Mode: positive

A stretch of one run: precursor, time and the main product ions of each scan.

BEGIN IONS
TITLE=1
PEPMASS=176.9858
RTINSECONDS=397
91.0508 33
100.0767 24
107.9487 20
108.0474 28
125.0006 19
136.9690 11
137.0383 100
145.0761 23
153.9648 22
158.0565 28
END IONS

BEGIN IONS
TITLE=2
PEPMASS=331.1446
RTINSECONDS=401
130.0491 11
130.0627 45
156.0681 16
157.0738 27
158.0904 9
185.0707 100
186.0773 23
186.1082 9
202.0975 11
203.1006 10
END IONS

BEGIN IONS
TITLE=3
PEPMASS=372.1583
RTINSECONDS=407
180.0801 50
192.0807 21
210.0893 17
225.1030 35
250.1159 36
309.1210 20
354.1425 100
354.1692 26
354.1778 19
355.1623 21
END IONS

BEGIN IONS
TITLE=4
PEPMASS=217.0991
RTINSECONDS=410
113.9661 16
132.9989 21
136.9511 16
144.0810 100
151.0063 16
165.0314 16
176.9863 43
188.1195 18
190.1131 16
191.0388 19
END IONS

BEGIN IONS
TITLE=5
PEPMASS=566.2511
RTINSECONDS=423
138.0763 14
221.1360 14
264.0889 14
264.1039 36
266.1119 100
267.1232 18
385.1860 11
452.0179 11
506.8720 11
547.1711 14
END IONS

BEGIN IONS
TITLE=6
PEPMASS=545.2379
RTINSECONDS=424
121.0774 33
136.0619 30
250.1197 100
304.8790 23
366.9977 25
410.2041 22
413.9206 21
455.1837 21
470.6702 23
491.5205 22
END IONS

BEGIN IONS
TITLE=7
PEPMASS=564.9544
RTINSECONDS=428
110.0702 28
143.1172 28
145.0614 25
171.1127 27
198.0892 100
216.0995 59
235.1146 20
235.1213 28
301.1858 66
329.1810 47
END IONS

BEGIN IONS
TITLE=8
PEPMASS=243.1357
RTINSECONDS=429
84.0436 60
86.0940 100
86.1070 48
124.0422 29
130.0601 52
132.1032 49
132.9570 29
157.0218 38
182.9891 44
197.1260 43
END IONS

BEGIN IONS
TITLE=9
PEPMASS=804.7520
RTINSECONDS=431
129.1013 67
183.0750 58
186.0816 31
201.0900 48
229.0985 25
240.1341 29
313.1877 63
359.1899 34
362.2039 78
804.7491 100
END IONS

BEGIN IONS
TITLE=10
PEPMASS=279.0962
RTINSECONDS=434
136.9553 27
149.0235 100
149.9864 17
153.9562 24
176.9880 47
177.0166 13
194.9953 19
203.0023 19
219.0523 30
219.0626 27
END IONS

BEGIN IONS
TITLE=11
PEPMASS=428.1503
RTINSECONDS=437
122.0606 19
144.0425 22
154.0857 21
156.0383 23
169.0895 18
193.0817 25
210.0831 29
210.1035 26
238.0904 100
282.0776 32
END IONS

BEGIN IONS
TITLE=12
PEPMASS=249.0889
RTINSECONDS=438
86.0959 67
104.0496 52
116.0321 86
134.0376 44
166.0800 50
166.0906 100
184.0954 66
202.1070 46
203.0776 74
203.0849 81
END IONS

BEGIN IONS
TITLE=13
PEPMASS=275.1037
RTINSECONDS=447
156.0837 19
176.9827 100
176.9970 17
184.0751 48
194.9974 44
202.0884 77
203.0907 19
206.0908 19
221.0042 20
275.1008 41
END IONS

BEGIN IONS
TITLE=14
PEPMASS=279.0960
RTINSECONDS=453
149.0238 72
154.0812 10
158.9793 8
167.0302 11
176.9842 47
179.0031 18
183.0395 8
194.9937 10
219.0595 22
279.0932 100
END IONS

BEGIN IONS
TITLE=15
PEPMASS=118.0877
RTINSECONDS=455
105.0357 9
106.9490 4
118.0854 100
END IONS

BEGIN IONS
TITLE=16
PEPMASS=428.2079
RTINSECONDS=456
84.9584 57
106.0642 72
173.0599 58
184.1222 63
283.1923 58
287.0697 62
311.1226 57
328.9047 55
355.1850 82
363.1034 100
END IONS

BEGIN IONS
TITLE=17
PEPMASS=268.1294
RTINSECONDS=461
94.0651 100
122.0568 50
123.0705 36
159.0870 36
166.0748 39
179.0026 48
180.0838 43
188.9214 36
205.1656 38
242.9394 40
END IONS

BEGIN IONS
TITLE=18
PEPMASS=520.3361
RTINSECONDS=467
89.0545 11
133.0867 24
177.1092 29
297.9926 9
372.2167 11
415.2558 11
503.3087 100
503.3417 10
504.3115 31
520.3294 45
END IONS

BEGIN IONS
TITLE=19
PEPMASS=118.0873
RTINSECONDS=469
81.9629 9
98.0305 17
105.1251 13
105.9003 18
113.9628 14
114.0527 28
115.0637 18
118.0840 100
END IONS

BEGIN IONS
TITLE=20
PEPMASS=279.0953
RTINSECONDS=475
148.9873 9
149.0252 57
153.9545 22
171.0373 10
176.9834 29
177.9841 9
183.0391 11
219.0613 21
219.0643 16
279.0939 100
END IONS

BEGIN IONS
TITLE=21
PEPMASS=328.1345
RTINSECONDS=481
95.0599 19
96.0410 43
108.0439 46
135.0513 34
149.0701 26
222.0760 19
242.0929 100
243.0978 24
248.0930 57
263.1145 20
END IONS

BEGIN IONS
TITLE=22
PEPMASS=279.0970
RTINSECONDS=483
149.0220 62
149.0392 14
153.9551 10
154.0881 12
176.9846 29
179.0016 10
183.0376 14
219.0590 29
238.0462 13
279.0944 100
END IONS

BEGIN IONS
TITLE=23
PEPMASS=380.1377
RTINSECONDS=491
120.0485 28
147.0514 16
167.0664 18
167.0750 26
196.0713 18
223.0855 45
238.0969 100
239.0983 19
255.0753 74
380.1387 45
END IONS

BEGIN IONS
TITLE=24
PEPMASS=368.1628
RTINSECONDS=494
152.0588 20
167.0854 20
168.0891 17
181.0623 37
184.0751 15
194.0960 45
222.0911 100
222.1120 16
223.0941 61
238.0955 21
END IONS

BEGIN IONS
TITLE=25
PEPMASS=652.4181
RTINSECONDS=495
250.1171 25
385.0567 22
388.1172 21
429.8679 21
504.5636 23
507.5493 21
525.1105 23
635.3955 100
635.4385 33
640.0157 23
END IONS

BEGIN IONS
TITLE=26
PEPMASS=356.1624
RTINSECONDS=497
91.0532 92
184.0744 23
197.1250 21
210.0911 100
227.1201 41
228.1232 20
293.1538 17
336.1388 18
338.1455 32
339.1965 21
END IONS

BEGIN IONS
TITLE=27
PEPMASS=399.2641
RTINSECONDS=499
84.0435 30
184.0738 100
184.0943 20
197.0744 12
203.0791 13
206.0641 20
237.0903 12
368.2038 14
377.2157 18
382.1465 39
END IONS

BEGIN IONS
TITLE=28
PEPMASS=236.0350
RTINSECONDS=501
89.0331 27
152.1314 23
159.9694 25
175.0719 34
176.9852 100
177.0540 38
179.1132 23
193.0275 78
197.0198 23
219.0999 23
END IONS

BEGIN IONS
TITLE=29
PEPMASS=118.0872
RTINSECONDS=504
90.9077 3
113.9628 4
118.0864 100
END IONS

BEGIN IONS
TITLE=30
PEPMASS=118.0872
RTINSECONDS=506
96.0100 3
114.0331 9
118.0862 100
END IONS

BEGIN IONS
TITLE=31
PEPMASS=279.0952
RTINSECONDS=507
136.9511 10
149.0249 44
153.9542 14
163.9741 9
171.0313 12
176.9845 35
183.0359 12
201.0432 8
219.0532 32
279.0941 100
END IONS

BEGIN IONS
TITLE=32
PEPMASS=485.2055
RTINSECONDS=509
175.1079 21
253.1329 20
280.1413 27
287.1092 24
314.8762 19
341.8854 35
364.9619 28
413.8586 25
419.8559 20
485.2057 100
END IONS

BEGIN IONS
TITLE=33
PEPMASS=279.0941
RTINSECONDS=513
136.9509 6
148.9934 6
149.0233 45
153.9547 11
173.0507 6
176.9817 18
178.9971 8
219.0588 27
219.1104 10
279.0939 100
END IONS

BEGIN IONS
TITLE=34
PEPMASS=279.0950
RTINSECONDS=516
149.0232 55
153.9603 9
173.0488 9
176.9745 7
176.9864 17
177.9835 6
196.0026 7
219.0556 20
238.0461 6
279.0937 100
END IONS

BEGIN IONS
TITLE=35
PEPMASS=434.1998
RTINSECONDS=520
159.0843 100
179.0495 70
202.1259 55
287.1430 78
288.1267 23
305.1474 28
305.1632 29
308.1094 18
359.1641 34
434.2043 30
END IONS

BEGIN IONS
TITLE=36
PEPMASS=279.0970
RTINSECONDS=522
105.0323 21
121.0270 18
149.0226 100
153.9576 27
167.0329 15
176.9862 42
201.0500 19
215.0252 32
219.0574 63
236.0235 15
END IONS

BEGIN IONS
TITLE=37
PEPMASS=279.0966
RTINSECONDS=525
148.9931 12
149.0216 73
150.0261 15
153.9559 15
173.0544 17
176.9864 36
177.9847 13
193.9859 13
219.0560 53
279.0936 100
END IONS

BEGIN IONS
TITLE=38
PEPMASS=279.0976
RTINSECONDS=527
132.9942 15
149.0254 100
153.9551 29
176.9838 95
179.0030 19
194.9978 36
200.0005 15
216.1033 15
219.0553 53
219.0730 35
END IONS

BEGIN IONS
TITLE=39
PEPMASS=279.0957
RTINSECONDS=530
148.9900 13
149.0239 60
153.9576 25
176.9824 30
177.9874 10
194.9971 13
199.9961 12
203.0032 13
219.0544 49
279.0939 100
END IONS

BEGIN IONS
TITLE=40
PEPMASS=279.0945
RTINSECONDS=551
148.9929 8
149.0226 48
153.9580 16
176.9819 33
194.9923 11
219.0583 44
220.0559 8
223.1120 10
223.1157 13
279.0947 100
END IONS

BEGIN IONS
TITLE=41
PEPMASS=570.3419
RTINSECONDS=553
124.9948 10
184.0741 100
184.0980 9
185.0817 8
229.1404 10
292.1626 8
414.1477 8
414.1675 9
552.3259 21
570.3433 45
END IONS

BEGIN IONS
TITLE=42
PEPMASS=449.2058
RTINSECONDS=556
94.0680 10
122.0558 7
193.0742 5
195.0921 5
225.1005 5
298.1290 7
328.1442 100
328.1761 9
329.1435 29
330.1476 5
END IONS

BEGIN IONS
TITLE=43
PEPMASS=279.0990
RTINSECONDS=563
149.0230 100
149.0414 16
150.0237 15
153.9558 13
173.0505 17
176.9902 19
179.0038 36
201.0407 19
202.9964 14
219.0596 46
END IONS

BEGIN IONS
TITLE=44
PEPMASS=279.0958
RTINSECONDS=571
136.9519 11
149.0227 40
176.9826 23
180.9782 8
195.0057 8
200.0017 7
202.1109 7
219.0558 26
277.1731 7
279.0934 100
END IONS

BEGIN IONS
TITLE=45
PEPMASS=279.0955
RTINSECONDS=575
149.0213 49
153.9563 26
171.0334 13
173.0529 12
176.9844 35
183.0358 13
194.9915 20
201.0495 12
219.0550 40
279.0933 100
END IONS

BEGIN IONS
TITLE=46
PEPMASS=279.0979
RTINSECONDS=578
121.0307 21
148.9889 25
149.0220 100
153.9542 25
176.9848 62
178.9754 20
183.0354 16
196.0064 18
197.0105 26
219.0571 30
END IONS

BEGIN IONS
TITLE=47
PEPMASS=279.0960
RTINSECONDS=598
88.9652 15
90.9456 17
149.0237 100
153.9559 25
176.9855 33
178.9974 21
194.9942 15
201.0431 14
219.0560 66
219.0809 19
END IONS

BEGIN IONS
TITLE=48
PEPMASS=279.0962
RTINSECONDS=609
149.0215 17
150.0240 10
153.0644 10
171.0366 9
173.0507 10
176.9854 26
178.9990 10
201.0435 9
219.0541 34
279.0924 100
END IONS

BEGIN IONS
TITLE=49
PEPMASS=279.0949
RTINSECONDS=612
149.0217 42
150.0246 10
153.9557 17
173.0472 12
176.9839 19
179.0062 15
203.0005 9
219.0580 24
238.0466 10
279.0948 100
END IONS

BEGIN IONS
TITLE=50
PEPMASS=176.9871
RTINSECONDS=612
93.0570 23
97.0085 20
116.9713 21
117.0840 25
119.0484 62
125.0073 20
133.0822 20
137.0407 100
144.9782 24
152.9973 22
END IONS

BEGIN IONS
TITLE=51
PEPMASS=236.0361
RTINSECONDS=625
105.0349 34
125.0046 100
133.9915 24
153.9540 38
173.0759 24
176.9829 80
177.9796 52
177.9886 29
193.0327 40
194.9950 33
END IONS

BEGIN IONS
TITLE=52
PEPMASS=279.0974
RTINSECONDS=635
121.0358 9
136.9564 11
149.0228 38
173.0538 7
176.9837 23
194.9984 8
202.9961 8
219.0559 26
220.0607 9
279.0944 100
END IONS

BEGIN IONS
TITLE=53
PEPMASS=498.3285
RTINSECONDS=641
89.0590 5
89.0611 7
109.0969 6
199.1329 100
199.1485 23
200.1350 13
375.2472 6
463.2774 7
463.3039 5
498.3327 7
END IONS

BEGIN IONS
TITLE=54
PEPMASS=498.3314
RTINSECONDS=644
109.1007 4
133.0840 3
199.0287 3
199.1335 100
200.1379 19
200.1531 4
331.2065 3
375.2907 4
463.2900 13
498.3288 12
END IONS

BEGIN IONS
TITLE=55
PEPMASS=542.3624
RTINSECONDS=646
103.0370 5
133.0856 12
199.1327 100
200.1334 6
200.1455 6
243.1577 9
507.3042 10
507.3216 10
508.3179 9
542.3547 24
END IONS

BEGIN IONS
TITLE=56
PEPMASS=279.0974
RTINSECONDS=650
136.9515 36
149.0240 82
153.9551 36
154.9625 26
173.0559 56
176.9845 76
178.9875 25
180.9821 28
219.0578 100
256.9290 27
END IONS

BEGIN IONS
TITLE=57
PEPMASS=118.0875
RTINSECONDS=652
78.9027 3
97.9547 6
100.0768 11
105.0450 6
108.0377 7
114.0674 1
118.0846 100
END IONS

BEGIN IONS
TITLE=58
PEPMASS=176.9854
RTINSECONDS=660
100.9683 23
107.0645 20
120.0225 20
125.0021 19
136.9521 51
137.0395 100
138.0441 22
152.9462 23
159.9713 20
160.0797 22
END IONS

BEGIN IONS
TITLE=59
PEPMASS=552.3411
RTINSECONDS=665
86.0948 13
104.1043 15
125.0004 10
161.1290 8
184.0745 100
185.0716 12
323.0809 8
494.3070 9
534.3073 12
537.2377 8
END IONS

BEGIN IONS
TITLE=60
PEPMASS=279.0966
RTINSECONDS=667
133.0174 16
149.0230 21
173.0497 12
176.9858 51
191.0407 10
219.0573 30
220.0640 13
229.9268 9
236.0310 9
279.0946 100
END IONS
